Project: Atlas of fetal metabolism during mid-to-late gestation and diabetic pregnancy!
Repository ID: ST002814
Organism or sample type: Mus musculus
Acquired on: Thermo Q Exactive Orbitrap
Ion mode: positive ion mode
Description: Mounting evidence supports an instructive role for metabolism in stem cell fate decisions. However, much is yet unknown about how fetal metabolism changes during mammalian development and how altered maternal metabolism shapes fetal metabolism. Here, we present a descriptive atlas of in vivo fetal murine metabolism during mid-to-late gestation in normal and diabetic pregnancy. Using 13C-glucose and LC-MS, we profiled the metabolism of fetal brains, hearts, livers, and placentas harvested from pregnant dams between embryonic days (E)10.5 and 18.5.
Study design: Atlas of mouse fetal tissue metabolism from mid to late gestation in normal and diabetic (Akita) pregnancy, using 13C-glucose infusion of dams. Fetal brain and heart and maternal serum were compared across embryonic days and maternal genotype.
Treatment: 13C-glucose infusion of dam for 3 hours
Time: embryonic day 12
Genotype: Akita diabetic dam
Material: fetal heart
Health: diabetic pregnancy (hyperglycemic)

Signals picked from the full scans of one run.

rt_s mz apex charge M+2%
118 256.1300 7.9e6 - -
118 174.1484 7.2e6 1 -
118 88.0753 2.6e6 - -
118 156.1379 2.0e6 - -
118 193.1556 1.8e6 - -
118 285.2883 1.5e6 1 -
118 215.1747 1.1e6 - -
118 202.1434 7.3e5 - -
118 239.1479 5.6e5 - -
118 139.1113 4.3e5 - -
118 218.1379 3.2e5 - -
118 216.1589 3.1e5 - -
118 186.1120 2.9e5 - -
120 200.1447 2.0e6 - -
120 247.1658 1.5e6 - -
120 137.0805 5.9e5 - -
120 224.1442 2.9e5 - -
120 212.1487 2.6e5 - -
123 187.1437 2.9e6 - -
123 171.1123 2.1e6 1 -
123 199.1481 5.4e5 - -
126 304.2599 9.8e5 1 -
126 114.0913 6.1e5 - -
126 192.1403 4.2e5 - -
126 302.2444 4.0e5 - -
129 170.1171 1.1e6 1 14
129 462.2962 1.0e6 1 -
129 151.0961 3.4e5 - -
129 168.1225 2.7e5 - -
132 198.0521 7.9e6 1 -
132 181.0256 4.6e6 1 -
132 146.1172 3.2e5 - -
135 208.1538 1.1e6 1 -
135 222.0519 6.0e5 - -
135 173.1281 4.9e5 - -
135 156.1015 3.3e5 - -
135 385.3411 2.7e5 - -
138 342.3102 3.5e5 1 -
141 298.0958 7.9e5 1 -
141 120.0556 3.3e5 - -
